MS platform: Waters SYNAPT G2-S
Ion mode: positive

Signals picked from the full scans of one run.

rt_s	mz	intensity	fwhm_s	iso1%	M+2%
166	105.070	5.1e3	25	-	-
166	131.086	3.3e3	80	-	-
166	121.101	2.1e3	70	-	-
166	279.093	1.3e3	37	-	-
170	243.138	1.8e3	37	-	-
170	171.116	1.3e3	73	-	-
175	274.105	5.5e3	16	-	-
175	278.100	4.7e3	58	-	-
175	212.127	3.5e3	12	-	-
175	429.208	2.7e3	37	-	-
175	194.117	2.0e3	46	-	-
175	333.134	1.8e3	37	-	-
178	425.139	5.2e3	32	-	-
178	421.107	3.8e3	20	-	-
178	455.184	2.1e3	46	45	-
178	371.165	2.0e3	46	-	-
178	182.117	1.9e3	29	-	-
178	466.172	1.1e3	24	-	-
178	459.181	1.0e3	61	-	-
178	178.085	9.6e2	25	-	-
182	441.136	4.7e3	20	-	-
182	275.127	4.7e3	16	-	-
182	298.165	4.1e3	29	-	-
182	451.155	4.1e3	20	-	-
182	280.114	4.1e3	37	-	-
182	235.132	3.9e3	37	-	-
182	253.141	3.7e3	69	-	-
182	339.176	3.3e3	32	-	-
182	217.121	2.9e3	87	-	-
182	167.106	2.7e3	67	-	-
182	295.114	2.6e3	20	-	-
182	307.150	2.1e3	17	-	-
182	235.095	1.8e3	78	-	-
182	199.111	1.1e3	46	-	-
182	358.127	9.5e2	25	-	-
187	463.155	5.3e3	34	33	-
187	227.125	5.1e3	25	-	-
187	196.094	5.0e3	20	-	-
187	431.185	5.0e3	20	-	-
187	201.125	4.8e3	42	-	-
187	348.146	3.9e3	29	-	-
187	370.127	3.8e3	29	-	-
187	282.131	3.5e3	25	-	-
187	421.145	3.3e3	41	-	-
187	443.152	3.0e3	44	-	-
187	229.087	1.6e3	25	-	-
187	296.154	1.5e3	53	-	-
187	308.148	1.4e3	32	-	-
187	123.117	1.4e3	66	-	-
187	454.173	1.2e3	45	-	-
190	297.166	4.7e3	20	-	-
190	231.099	3.8e3	34	-	-
190	405.113	3.7e3	32	-	-
190	195.114	2.6e3	29	-	-
190	247.093	2.4e3	69	-	-
190	363.176	1.5e3	49	-	-
190	273.072	9.9e2	24	-	-
195	188.070	5.0e3	25	-	-
195	107.049	2.9e3	22	-	-
195	341.156	2.9e3	25	-	-
195	371.128	2.9e3	29	-	-
195	173.132	2.8e3	22	-	-
195	355.134	2.7e3	22	-	-
195	122.028	9.0e2	44	-	-
199	356.205	5.0e3	20	-	-
199	275.089	2.3e3	17	-	-
199	205.121	2.1e3	70	-	-
199	327.139	1.9e3	29	-	-
199	435.227	1.5e3	37	-	-
199	279.087	1.3e3	41	-	-
199	409.216	8.1e2	99	-	-
203	229.118	4.9e3	24	-	-
203	337.160	4.4e3	41	-	-
203	302.101	1.9e3	15	-	-
203	201.955	1.2e3	69	-	-
203	201.163	1.2e3	49	-	-
207	234.110	4.4e3	20	-	-
207	235.168	4.4e3	17	-	-
207	203.108	4.3e3	24	-	-
207	429.184	3.4e3	24	-	-
207	277.140	2.6e3	24	-	-
207	107.086	2.6e3	99	-	-
207	255.157	2.5e3	25	-	-
207	447.194	2.2e3	15	-	-
207	521.217	1.4e3	15	-	-
207	170.095	8.8e2	159	-	-
211	469.174	5.4e3	20	-	-
211	117.070	4.1e3	20	-	-
211	449.175	2.7e3	57	-	-
211	177.164	2.5e3	15	-	-
211	283.150	2.5e3	15	-	-
211	164.071	2.5e3	32	-	-
211	193.084	2.4e3	20	-	-
211	181.122	2.2e3	17	-	-
211	427.227	1.5e3	24	-	-
211	529.220	1.5e3	29	-	-
211	235.094	1.4e3	73	-	-
211	100.957	6.9e2	49	-	-
215	429.171	5.3e3	66	-	-
215	173.096	4.8e3	25	-	-
215	365.118	4.5e3	33	-	-
215	145.101	4.2e3	45	-	-
215	219.063	3.2e3	25	-	-
215	252.127	2.8e3	57	-	-
215	471.217	2.8e3	17	-	-
215	313.068	2.7e3	24	-	-
215	163.111	2.7e3	24	-	-
215	309.166	2.5e3	20	-	-
215	196.017	1.9e3	20	-	-
215	217.084	1.0e3	66	-	-
219	191.142	5.1e3	17	-	-
219	401.139	5.1e3	20	-	-
219	133.101	4.6e3	20	-	-
219	307.113	4.5e3	25	-	-
219	151.112	1.8e3	115	-	-
224	165.055	4.1e3	13	-	-
224	473.196	3.8e3	82	-	-
224	211.130	3.6e3	17	-	-
224	455.221	3.6e3	17	-	-
224	125.096	3.6e3	24	-	-
224	279.120	2.5e3	50	-	-
224	195.137	1.9e3	45	-	-
224	505.125	1.3e3	25	-	-
224	319.150	1.2e3	57	-	-
224	302.137	1.2e3	54	-	-
227	273.110	4.6e3	17	-	-
227	497.123	4.5e3	17	-	-
227	189.090	4.2e3	37	-	-
227	321.166	3.8e3	29	-	-
227	304.115	1.5e3	25	-	-
232	180.101	4.7e3	24	-	-
232	281.097	3.6e3	33	-	-
232	355.171	3.3e3	20	-	-
232	377.081	2.3e3	29	-	-
236	185.114	5.4e3	29	-	-
236	376.267	3.2e3	41	-	-
236	423.124	3.2e3	37	22	-
236	402.246	2.9e3	29	-	-
236	241.139	2.8e3	29	-	-
236	496.177	2.4e3	24	-	-
236	208.017	1.9e3	57	-	-
236	410.146	1.8e3	15	-	-
236	245.114	1.8e3	12	-	-
236	217.031	1.2e3	40	-	-
236	129.069	1.2e3	32	-	-
239	235.168	3.1e3	20	-	-
239	219.137	2.4e3	37	-	-
239	461.103	2.0e3	44	-	-
239	177.126	1.8e3	15	-	-
244	271.151	2.4e3	12	-	-
244	297.129	2.3e3	32	-	-
244	303.168	2.0e3	52	-	-
244	411.124	1.8e3	74	-	-
244	281.069	1.7e3	20	-	-
244	287.085	1.6e3	17	-	-
244	279.156	1.6e3	49	-	-
244	336.180	1.2e3	45	-	-
244	263.125	1.0e3	49	-	-
244	207.137	7.5e2	54	-	-
247	227.058	5.3e3	13	-	-
247	397.145	5.1e3	17	-	-
247	151.075	3.4e3	25	-	-
247	233.076	3.0e3	29	-	-
247	182.057	2.9e3	25	-	-
247	331.115	2.3e3	37	-	-
247	548.267	2.2e3	20	-	-
247	139.006	1.7e3	29	-	-
247	435.197	1.7e3	22	-	-
247	217.158	1.6e3	37	-	-
247	465.135	1.4e3	49	-	-
247	301.075	1.1e3	29	-	-
247	327.121	1.1e3	25	-	-
247	187.147	1.1e3	86	-	-
247	223.168	7.2e2	17	-	-
252	413.139	4.6e3	25	-	-
252	243.060	3.7e3	45	-	-
252	193.053	3.7e3	29	-	-
252	237.109	2.6e3	40	-	-
252	325.123	1.9e3	24	-	-
252	523.250	1.6e3	42	-	-
256	275.126	5.3e3	17	-	-
256	399.160	5.1e3	17	28	-
256	431.122	4.0e3	37	-	-
256	353.157	3.7e3	32	-	-
256	223.130	3.2e3	17	-	-
256	172.975	3.2e3	17	-	-
256	310.085	2.9e3	32	-	-
256	249.146	1.8e3	29	-	-
256	351.140	9.6e2	45	-	-
256	138.055	5.4e2	69	-	-
256	309.079	5.1e2	65	-	-
261	209.116	3.3e3	15	-	-
261	341.192	3.1e3	29	-	-
261	226.143	3.0e3	24	-	-
261	435.127	2.2e3	29	-	-
261	309.179	2.1e3	37	-	-
261	518.161	2.0e3	29	-	-
261	387.198	1.5e3	17	-	-
264	229.086	5.4e3	24	-	-
264	469.201	4.5e3	29	-	-
264	233.151	4.2e3	20	-	-
264	387.160	3.7e3	20	-	-
264	107.049	3.0e3	17	-	-
264	426.145	2.6e3	20	-	-
264	315.083	1.9e3	15	-	-
264	175.148	1.5e3	29	-	-
264	297.073	1.4e3	20	-	-
264	451.151	1.1e3	24	-	-
264	372.145	9.4e2	29	-	-
264	291.155	5.3e2	29	-	-
268	301.160	3.9e3	25	-	-
268	203.069	3.9e3	20	-	-
268	327.124	1.6e3	17	-	-
268	231.098	1.3e3	28	-	-
273	356.241	5.4e3	20	-	-
273	273.108	4.5e3	32	-	-
273	418.278	4.4e3	42	-	-
273	231.136	3.7e3	45	-	-
273	121.101	3.5e3	17	-	-
273	191.143	2.9e3	40	-	-
273	221.115	2.9e3	17	-	-
273	209.153	2.1e3	24	-	-
273	405.243	1.7e3	29	-	-
273	305.135	1.4e3	15	-	-
273	467.186	1.2e3	49	-	-
273	187.111	9.3e2	62	-	-
273	181.122	8.8e2	29	-	-
276	235.131	4.1e3	21	-	-
276	486.231	3.2e3	21	28	-
276	297.130	9.5e2	32	-	-
276	114.971	6.8e2	73	-	-
281	253.141	5.5e3	25	-	-
281	229.122	4.3e3	17	-	-
281	308.152	3.2e3	17	-	-
281	137.987	3.1e3	192	-	-
281	183.116	3.0e3	20	-	-
281	147.080	2.3e3	25	-	-
281	155.085	1.6e3	37	-	-
281	274.112	1.5e3	20	-	-
281	412.164	1.5e3	25	-	-
281	171.116	1.0e3	17	-	-
281	153.068	9.6e2	33	-	-
281	476.247	7.7e2	20	-	-
284	305.147	3.0e3	15	-	-
284	279.119	2.5e3	20	-	-
284	125.096	2.2e3	37	-	-
284	130.966	1.2e3	143	-	-
284	115.965	1.0e3	135	-	-
284	236.938	8.3e2	109	-	-
284	199.149	4.5e2	17	-	-
289	210.033	2.1e3	32	-	-
289	281.172	1.8e3	28	-	-
289	136.931	7.8e2	102	-	-
293	197.080	4.5e3	12	-	-
293	339.176	3.2e3	20	-	-
293	181.085	3.0e3	12	-	-
293	309.130	3.0e3	20	-	-
293	551.243	3.0e3	15	-	-
293	295.163	2.8e3	20	-	-
293	465.169	2.5e3	24	-	-
293	245.894	1.1e3	109	-	-
293	149.060	8.8e2	85	-	-
293	125.986	7.9e2	117	-	-
293	142.966	7.6e2	77	-	-
293	261.110	6.4e2	28	-	-
293	291.157	6.4e2	45	-	-
293	251.163	3.6e2	24	-	-
296	398.252	2.6e3	12	-	-
296	137.060	2.2e3	24	-	-
296	545.160	7.4e2	35	-	-
296	306.130	7.1e2	60	-	-
296	229.155	4.4e2	28	-	-
301	549.227	5.5e3	13	-	-
301	299.055	5.4e3	25	-	-
301	151.075	5.2e3	17	-	-
301	121.101	5.1e3	17	-	-
301	131.085	4.6e3	20	-	-
301	173.096	3.9e3	17	-	-
301	163.111	3.8e3	28	-	-
301	167.106	3.3e3	20	-	-
301	311.083	3.1e3	25	-	-
301	223.063	2.1e3	25	-	-
301	453.174	2.0e3	20	-	-
301	221.082	1.6e3	25	-	-
301	391.207	1.6e3	20	-	-
301	269.189	1.4e3	21	-	-
301	411.233	1.3e3	41	-	-
301	574.237	1.2e3	32	-	-
301	481.200	9.6e2	20	-	-
301	431.187	9.1e2	20	-	-
301	407.201	5.1e2	24	-	-
304	179.070	3.8e3	28	-	-
304	299.198	3.6e3	21	-	-
304	195.066	3.0e3	21	-	-
304	316.210	2.4e3	20	-	-
304	341.192	1.3e3	20	-	-
304	443.186	1.0e3	40	-	-
304	285.071	1.0e3	50	-	-
304	100.957	8.3e2	85	-	-
304	250.899	7.6e2	98	-	-
304	181.070	6.1e2	24	-	-
304	131.951	5.1e2	52	-	-
304	173.078	4.9e2	48	-	-
309	499.082	5.4e3	13	-	-
309	427.155	4.3e3	21	-	-
309	429.171	3.6e3	17	-	-
309	195.912	3.0e3	89	-	-
309	305.146	2.9e3	33	-	-
309	358.167	2.5e3	17	-	-
309	455.222	1.9e3	28	-	-
309	191.940	1.1e3	102	-	-
309	151.922	1.0e3	122	-	-
309	287.099	8.7e2	45	-	-
309	483.186	7.2e2	28	-	-
309	203.179	6.0e2	35	-	-
313	190.933	3.2e3	90	-	-
313	113.964	2.9e3	184	-	-
313	268.909	2.1e3	102	-	-
313	167.917	1.3e3	89	-	-
313	112.956	1.2e3	122	-	-
313	422.226	1.2e3	24	-	-
313	126.971	1.2e3	97	-	-
313	133.065	1.1e3	20	-	-
313	218.927	1.1e3	40	-	-
313	208.943	1.1e3	106	-	-
313	158.961	9.7e2	122	-	-
313	192.948	7.4e2	73	-	-
313	209.927	5.8e2	73	-	-
313	309.935	4.7e2	33	-	-
317	303.169	3.5e3	20	-	-
317	519.218	2.0e3	17	-	-
317	209.939	9.6e2	77	-	-
317	321.139	7.5e2	40	-	-
317	141.959	7.1e2	69	-	-
321	203.106	4.4e3	28	-	-
321	147.080	4.3e3	17	-	-
321	481.127	2.5e3	20	-	-
321	153.022	1.8e3	20	-	-
321	439.160	1.7e3	28	-	-
321	183.101	1.2e3	28	-	-
321	299.090	1.2e3	28	-	-
321	193.085	4.2e2	20	-	-
324	337.160	3.5e3	20	-	-
324	245.075	3.2e3	28	-	-
324	281.116	2.4e3	17	-	-
324	299.126	1.7e3	17	-	-
324	257.030	1.2e3	20	-	-
324	288.214	1.1e3	24	-	-
329	214.985	3.8e2	32	-	-
333	319.148	4.0e3	21	-	-
333	344.241	2.2e3	25	-	-
333	361.160	1.0e3	24	-	-
333	256.038	5.9e2	20	-	-
338	373.144	3.4e3	29	-	-
338	140.068	1.9e3	97	-	-
341	454.174	1.6e3	25	-	-
346	165.127	5.4e3	20	-	-
346	486.230	4.1e3	20	-	-
346	298.085	4.0e3	20	-	-
346	138.055	3.5e3	12	-	-
346	207.137	3.2e3	29	-	-
346	249.146	3.0e3	41	-	-
346	399.160	2.0e3	29	-	-
346	302.138	1.7e3	20	-	-
346	415.154	1.5e3	29	-	-
346	329.144	1.0e3	34	-	-
350	209.116	4.9e3	21	-	-
350	203.106	4.9e3	21	-	-
350	449.138	3.5e3	21	-	-
350	367.170	2.5e3	34	-	-
350	223.131	2.3e3	20	-	-
350	239.126	1.9e3	21	-	-
350	167.070	1.2e3	49	-	-
350	332.148	1.2e3	29	-	-
353	425.139	5.1e3	52	-	-
353	197.132	5.0e3	24	-	-
353	117.070	4.9e3	71	-	-
353	384.235	4.8e3	29	-	-
353	143.085	4.7e3	71	-	-
353	229.142	4.0e3	37	-	-
353	141.070	4.0e3	16	-	-
353	279.119	2.6e3	24	-	-
353	423.161	1.7e3	38	-	-
353	301.072	1.7e3	16	-	-
353	383.165	1.3e3	29	-	-
358	488.244	4.3e3	17	-	-
358	217.122	4.3e3	59	-	-
358	305.185	3.6e3	59	-	-
358	335.145	3.1e3	45	-	-
358	265.106	1.9e3	21	-	-
358	321.130	1.6e3	29	-	-
358	199.111	1.4e3	25	-	-
358	468.189	8.6e2	21	-	-
362	225.109	5.0e3	21	-	-
362	324.179	4.1e3	38	-	-
362	259.130	4.0e3	29	-	-
362	411.197	3.7e3	24	-	-
362	469.166	3.5e3	24	-	-
362	217.031	2.7e3	88	-	-
362	433.144	2.3e3	29	-	-
